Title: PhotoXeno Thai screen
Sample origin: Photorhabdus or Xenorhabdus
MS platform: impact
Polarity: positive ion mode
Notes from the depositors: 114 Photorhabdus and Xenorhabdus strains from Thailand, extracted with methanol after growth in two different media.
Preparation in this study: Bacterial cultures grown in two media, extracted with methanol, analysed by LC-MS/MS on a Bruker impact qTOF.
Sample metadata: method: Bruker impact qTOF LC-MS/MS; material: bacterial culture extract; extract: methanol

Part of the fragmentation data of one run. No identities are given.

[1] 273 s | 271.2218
strong (>30%): 100.111 114.090 128.106
medium (5-30%): 101.114 142.086 156.102 157.137 185.164 202.191 213.160 227.175
weak (<5%): 100.074 120.080 129.109 166.085 199.181 203.193 210.149 228.180 254.196

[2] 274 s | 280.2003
strong (>30%): 114.090 192.094 220.088
medium (5-30%): 100.111 112.086 118.067 120.080 128.106 142.085 156.102 162.093 166.087 191.085 193.097 203.085 204.090 205.101 213.160 221.091 225.171 235.112 263.107

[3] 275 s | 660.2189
strong (>30%): 202.054 453.134
medium (5-30%): 203.057 220.064 246.043 264.054 365.117 411.123 452.116 454.136
weak (<5%): 120.079 208.096 265.059 282.064 306.065 409.142 455.137

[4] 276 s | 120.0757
strong (>30%): 103.053
medium (5-30%): 95.048 102.045 104.056 105.044 118.064 120.080
weak (<5%): 117.057

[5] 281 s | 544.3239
strong (>30%): 99.090 367.270 409.292 466.350 544.327
medium (5-30%): 126.102 128.106 141.113 181.145 212.176 215.132 294.228 368.273 410.295 449.323 467.352 500.337
weak (<5%): 124.086 156.102 195.149 269.185 411.298

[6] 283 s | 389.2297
strong (>30%): 134.026 136.042 254.197
medium (5-30%): 98.083 99.090 114.091 118.032 124.086 126.102 136.973 142.085 167.153 181.144 195.150 209.176 212.176 237.170 254.085 255.199 285.230 311.256 357.293

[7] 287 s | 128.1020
strong (>30%): 103.053
medium (5-30%): 101.995 103.003 104.056 117.056
weak (<5%): 123.024 125.069

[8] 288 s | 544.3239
strong (>30%): 99.090 367.270 409.291 466.349 544.327
medium (5-30%): 126.102 128.106 141.113 181.145 212.176 215.132 294.229 368.273 410.295 449.323 467.352 500.337 541.261
weak (<5%): 156.102 195.150 269.186 454.349

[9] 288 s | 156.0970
strong (>30%): 115.054 117.056 130.065 132.080
medium (5-30%): 100.941 103.053 116.048 131.069 133.081 142.065 144.043 144.066
weak (<5%): 102.051 105.068 112.069 113.093 128.062 129.064 131.050 132.047 142.033 143.070

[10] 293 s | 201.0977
strong (>30%): 115.053 117.056 118.064 130.065 132.080 142.065 146.059 159.091
medium (5-30%): 103.053 105.069 109.100 119.068 131.069 133.084 140.048 143.072 144.080 155.060 158.085 160.096 170.059 189.072

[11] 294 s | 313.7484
strong (>30%): 199.162 213.160 312.228
medium (5-30%): 100.111 114.090 120.080 123.055 128.106 142.086 143.122 171.149 185.165 196.134 202.191 214.162 254.198 269.702 284.232
weak (<5%): 100.074 169.061 195.076 270.202

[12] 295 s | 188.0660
strong (>30%): 115.053 117.057 118.064 142.065 143.073 144.079 146.059
medium (5-30%): 103.006 103.055 104.048 105.069 106.063 107.088 116.050 116.971 118.942 119.068 130.065 131.007 140.048 165.073 170.060

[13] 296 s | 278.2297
strong (>30%): 100.111 192.093 220.088
medium (5-30%): 114.091 128.106 129.103 156.101 203.085 204.091 205.101 221.092 235.112
weak (<5%): 115.053 120.080 142.086 157.137 191.085 193.097 202.076 213.160 220.144 263.107

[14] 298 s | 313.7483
strong (>30%): 114.090 142.086 171.149
medium (5-30%): 115.094 143.089 185.165 196.133 199.144 202.191 213.160 227.176 255.171 312.228
weak (<5%): 143.121 172.153 203.194 269.702

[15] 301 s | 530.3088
strong (>30%): 114.090 129.102 142.086 202.191 213.162 276.708 320.759 326.243 327.248 409.292 439.324
medium (5-30%): 99.089 120.080 164.127 170.049 177.101 217.120 220.168 225.131 241.131 321.257 486.322

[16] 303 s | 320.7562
strong (>30%): 114.090 142.086 150.129 185.165 196.133 202.191 213.160 220.167 276.710
medium (5-30%): 115.093 143.089 164.127 186.168 197.136 203.194 214.163 227.175 255.170 277.211
weak (<5%): 100.075 182.117 221.171

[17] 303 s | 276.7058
strong (>30%): 100.111 114.090 192.093 220.088
medium (5-30%): 128.106 129.101 142.085 150.129 185.165 191.085 196.132 199.180 203.086 205.101 213.160 220.143 227.176 231.080 235.112 257.197
weak (<5%): 157.136 216.207

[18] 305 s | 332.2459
strong (>30%): 112.086 114.090 142.086 213.160 326.244
medium (5-30%): 95.059 115.093 143.089 150.129 185.165 196.133 220.167 225.171 227.175 255.170 276.710 327.247
weak (<5%): 100.074 214.163 226.174 277.211 332.249

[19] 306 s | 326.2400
strong (>30%): 114.090 142.085 150.129
medium (5-30%): 110.070 112.086 115.093 116.097 120.080 132.065 143.089 151.132 185.128 185.165 186.169 195.102 196.133 197.137 213.160 214.163 326.242
weak (<5%): 152.948 244.212

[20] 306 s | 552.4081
strong (>30%): 286.105
medium (5-30%): 129.101 196.133 287.108 326.244 549.894 550.394
weak (<5%): 142.086 198.185 213.161 220.165 246.113 257.197 288.110 320.760 327.247 439.326 550.899 552.411

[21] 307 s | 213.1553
strong (>30%): 98.059 100.074 114.090 121.082 138.999 154.074 211.143
medium (5-30%): 96.080 98.083 107.073 109.101 119.059 120.079 120.989 122.081 126.092 138.130 151.123 153.064 167.072 183.148 192.082

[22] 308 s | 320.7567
strong (>30%): 114.090 142.086 150.129 185.165 196.133 202.191 213.160 220.168 276.710
medium (5-30%): 115.093 143.089 164.127 186.168 197.136 203.194 214.163 227.175 255.170 277.211
weak (<5%): 100.075 206.170 221.171

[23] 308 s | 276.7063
strong (>30%): 129.101 192.093 220.088
medium (5-30%): 95.084 100.111 104.051 110.071 120.080 150.130 165.102 191.086 203.085 205.101 235.111 257.197 263.107
weak (<5%): 103.053 109.100 114.091 156.077 185.164 213.161

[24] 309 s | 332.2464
strong (>30%): 112.086 114.090 142.086 213.160 326.244
medium (5-30%): 95.059 118.068 120.080 143.089 150.129 185.165 196.133 220.168 225.171 227.176 234.164 255.170 276.710 327.247
weak (<5%): 115.094 214.163 236.154

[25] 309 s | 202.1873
strong (>30%): 103.053 114.036 115.053 120.078 122.082 124.963 128.015 139.021 144.081 146.100 155.060 156.047 178.076 190.076 200.069
medium (5-30%): 105.044 116.976 130.063 131.048 138.107 147.052 160.894

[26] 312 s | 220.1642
strong (>30%): 121.027 191.086 192.093
medium (5-30%): 95.083 109.075 109.099 110.071 118.923 119.046 120.081 121.063 122.031 134.953 137.070 139.086 148.075 153.066 154.119 155.060 176.070 193.097 205.134

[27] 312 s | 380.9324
strong (>30%): 104.052 129.101 142.086 326.242 376.928 377.264 378.260 378.287 379.181 380.935
medium (5-30%): 114.091 117.069 131.085 133.086 213.159 246.185 257.197 303.099 371.252 372.260 378.784 378.928

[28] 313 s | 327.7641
strong (>30%): 100.111 114.090 202.191 227.176 326.244
medium (5-30%): 101.114 128.106 142.086 150.129 156.101 157.137 185.165 196.133 199.180 210.149 213.160 283.718 284.219
weak (<5%): 203.195 211.152 214.163 228.178

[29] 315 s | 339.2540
strong (>30%): 114.090 142.086 213.160 326.244
medium (5-30%): 112.086 115.094 141.113 143.089 185.165 196.133 227.179 244.213 255.170 327.246
weak (<5%): 100.074 100.111 118.068 128.106 156.102 214.163 225.171 245.216

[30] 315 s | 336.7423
strong (>30%): 114.090 142.086 213.160 326.244
medium (5-30%): 100.111 112.086 118.067 128.106 141.113 156.102 185.165 196.133 225.171 227.177 244.213 255.170
weak (<5%): 100.075 115.094 143.089 199.181 210.149 234.164

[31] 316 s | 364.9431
strong (>30%): 202.191 227.175 283.718 327.768 328.270 362.191
medium (5-30%): 100.111 129.102 142.085 210.149 213.159 284.219 326.244 328.771 340.259 354.943 355.276 360.947 361.281 362.693 364.947
weak (<5%): 257.197

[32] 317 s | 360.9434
strong (>30%): 360.946
medium (5-30%): 129.101 142.085 213.160 257.197 276.709 294.892 326.244 349.268 354.943 355.276 359.182
weak (<5%): 114.090 133.085 144.076 166.090 174.160 220.167 227.176 319.237 327.768 357.296

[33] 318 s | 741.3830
strong (>30%): 741.386
medium (5-30%): 326.241
weak (<5%): 98.973 111.041 138.056 177.116 227.174 291.097 312.006 326.264 337.103 341.770 439.327 474.839 496.765 534.410 540.911 541.417 551.895 564.985 566.433 677.512

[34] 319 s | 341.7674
strong (>30%): 114.090 142.085 213.160 244.213 326.244
medium (5-30%): 100.111 112.086 115.093 128.106 141.113 143.089 156.102 185.165 196.133 225.171 227.177 255.170 327.247 340.260 341.771
weak (<5%): 214.163 245.216

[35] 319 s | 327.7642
strong (>30%): 100.111 202.191 227.175
medium (5-30%): 101.114 114.090 128.106 142.086 150.129 156.101 157.137 185.165 196.133 199.180 210.149 213.160 283.717 284.219 326.244
weak (<5%): 203.194 211.152 228.178 255.170

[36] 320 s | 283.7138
strong (>30%): 192.093 220.088
medium (5-30%): 100.110 114.090 120.080 129.102 191.085 193.097 203.085 204.092 205.100 221.092 235.111
weak (<5%): 104.052 131.117 150.128 157.136 190.077 202.078 213.159 231.081 257.198

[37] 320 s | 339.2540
strong (>30%): 114.090 142.085 213.160 326.244
medium (5-30%): 100.111 112.086 115.094 128.106 141.113 143.089 156.102 185.165 196.133 225.171 227.177 244.213 255.170 327.246
weak (<5%): 210.149 214.163 232.060 245.216

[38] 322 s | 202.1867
strong (>30%): 95.059 96.958 97.967 109.012 115.052 120.079 121.074 126.025 128.059 129.061 130.027 130.063 132.079 133.075 138.963 142.956 143.075 155.062 157.016 165.065 178.080 190.078

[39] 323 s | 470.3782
strong (>30%): 100.111 104.051 114.090 129.102 142.086 213.160 220.089 227.175 283.718 326.243 327.765 385.294
medium (5-30%): 185.166 216.209 220.168 257.197 340.260 369.936 375.938 376.944 377.279 385.793

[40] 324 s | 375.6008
strong (>30%): 104.052 129.101 369.933 372.274
medium (5-30%): 95.084 100.111 109.100 133.085 142.086 144.076 166.090 188.103 257.197 277.700 300.878 354.274 366.271 369.772 370.267 370.942 371.275 372.942

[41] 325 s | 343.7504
strong (>30%): 100.111 114.090 118.068 142.086 185.165 213.160 244.213
medium (5-30%): 128.106 141.113 143.089 156.101 196.133 202.191 210.149 217.137 227.176 234.163 243.161 299.704 326.244 340.259 341.771

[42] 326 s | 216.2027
strong (>30%): 100.110 191.085
medium (5-30%): 105.067 108.046 109.053 109.074 115.052 122.059 129.101 130.086 131.078 134.957 135.091 141.066 156.063 165.069 175.119 185.068 189.069 190.078 192.093 214.133

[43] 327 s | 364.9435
strong (>30%): 142.086 202.191 206.152 213.160 269.702 298.212 319.236 326.244
medium (5-30%): 100.111 114.090 129.101 185.164 196.133 199.162 220.168 227.175 263.196 283.718 312.229 319.738 327.767 364.945

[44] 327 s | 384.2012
strong (>30%): 112.086 114.090 129.102 133.085 142.085 185.165 213.160 326.244 348.779
medium (5-30%): 100.111 102.066 124.080 156.101 196.133 199.162 225.171 269.702 312.228 327.247 340.260 381.941 384.205

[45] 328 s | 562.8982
strong (>30%): 562.906
medium (5-30%): 129.101 174.059 257.197 375.941 385.292 555.899 556.401
weak (<5%): 224.200 226.218 244.225 340.260 349.280 370.933 371.266 381.941 385.795 434.316 513.386 553.914 554.404 556.897

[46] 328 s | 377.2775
strong (>30%): 100.111 129.102 142.085 202.191 213.160 234.183 290.725 326.244 334.775 354.272 375.281
medium (5-30%): 112.086 227.176 257.197 269.702 291.227 335.277 340.259 360.274 369.278 369.934 370.931

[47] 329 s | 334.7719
strong (>30%): 100.111
medium (5-30%): 101.114 114.090 128.106 142.085 156.101 157.137 185.165 199.180 202.191 210.149 213.160 216.207 227.175 234.183 290.725 291.227 326.243
weak (<5%): 150.129 164.145 224.165 241.191

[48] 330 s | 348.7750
strong (>30%): 100.111 114.090 128.106 142.085 156.101 244.213 340.259
medium (5-30%): 112.086 115.094 141.113 143.089 185.165 199.180 210.149 213.160 225.170 227.176 245.216 255.170 326.244 341.262 348.778

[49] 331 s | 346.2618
strong (>30%): 100.111 114.090 128.106 142.085 156.101 244.213 340.259
medium (5-30%): 101.114 112.086 115.094 141.113 143.088 185.165 199.180 210.148 213.159 225.171 227.176 255.170 258.112 326.243 341.262

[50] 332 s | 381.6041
strong (>30%): 100.111 129.102 133.085 142.086 156.101 213.159 326.244 354.271 360.274 375.937 376.270
medium (5-30%): 114.090 177.113 185.164 202.190 269.701 284.708 306.210 340.260 346.266 369.951 377.938

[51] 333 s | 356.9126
strong (>30%): 95.084 100.111 114.090 118.067 129.102 142.086 257.196 294.892 349.932 350.269
medium (5-30%): 123.115 128.106 156.102 185.166 213.160 217.136 227.177 268.225 279.170 295.226 343.924 356.913

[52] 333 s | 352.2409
strong (>30%): 100.111 114.090 142.085 213.160 326.243 340.259 348.778 349.280
medium (5-30%): 118.067 128.106 129.102 141.113 143.089 156.101 185.165 199.180 227.176 244.213 258.228 341.262 349.782
weak (<5%): 202.191

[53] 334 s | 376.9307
strong (>30%): 100.111 114.090 142.086 202.191 213.160 220.168 227.175 276.710 277.701 290.726 312.228 326.243 333.252 334.775 335.276 340.260 376.935
medium (5-30%): 216.207 291.227 333.753 334.244 370.931

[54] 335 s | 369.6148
strong (>30%): 114.090 129.101 142.086 171.149 312.228 326.244
medium (5-30%): 143.089 199.144 202.191 213.160 227.175 255.170 257.197 269.702 270.203 271.225 294.892 313.231 326.745 340.259 363.948 364.280

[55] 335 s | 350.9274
strong (>30%): 100.111 114.090 142.086 185.165 213.160 326.244 348.778 349.280
medium (5-30%): 118.067 128.106 141.113 156.101 199.181 202.191 227.176 244.213 250.169 258.229 306.711 327.247 340.259 350.931

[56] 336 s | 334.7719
strong (>30%): 100.111
medium (5-30%): 101.114 114.090 128.106 142.086 156.101 157.137 185.165 210.149 213.159 216.207 227.175 290.725
weak (<5%): 196.133 199.180 202.191 234.183 241.190 291.227 326.244

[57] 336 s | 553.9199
strong (>30%): 266.084 283.111 551.289 552.292 553.924
medium (5-30%): 148.075 150.091 160.043 261.160 267.088 269.186 284.114 396.195 445.247
weak (<5%): 107.048 128.106 131.117 134.027 177.069 290.153 397.198 533.278

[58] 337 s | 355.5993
strong (>30%): 100.111 114.091 128.106 142.086 156.101 227.176
medium (5-30%): 101.114 112.085 118.068 129.103 141.113 157.105 199.180 210.150 225.171 241.191 244.213 269.186 297.734 340.260 353.273 353.774

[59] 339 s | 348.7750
strong (>30%): 100.111 114.090 128.106 142.086 156.101
medium (5-30%): 112.086 118.068 129.104 185.165 199.180 210.148 213.160 224.165 225.171 227.175 241.191 244.213 258.228 269.186 326.243 340.260 348.778

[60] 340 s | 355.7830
strong (>30%): 100.111 114.090 128.106 142.086 156.101
medium (5-30%): 101.114 112.086 141.113 185.165 199.180 213.160 224.164 225.171 227.176 241.191 244.213 269.186 340.260 354.275 355.786
weak (<5%): 129.108 239.187
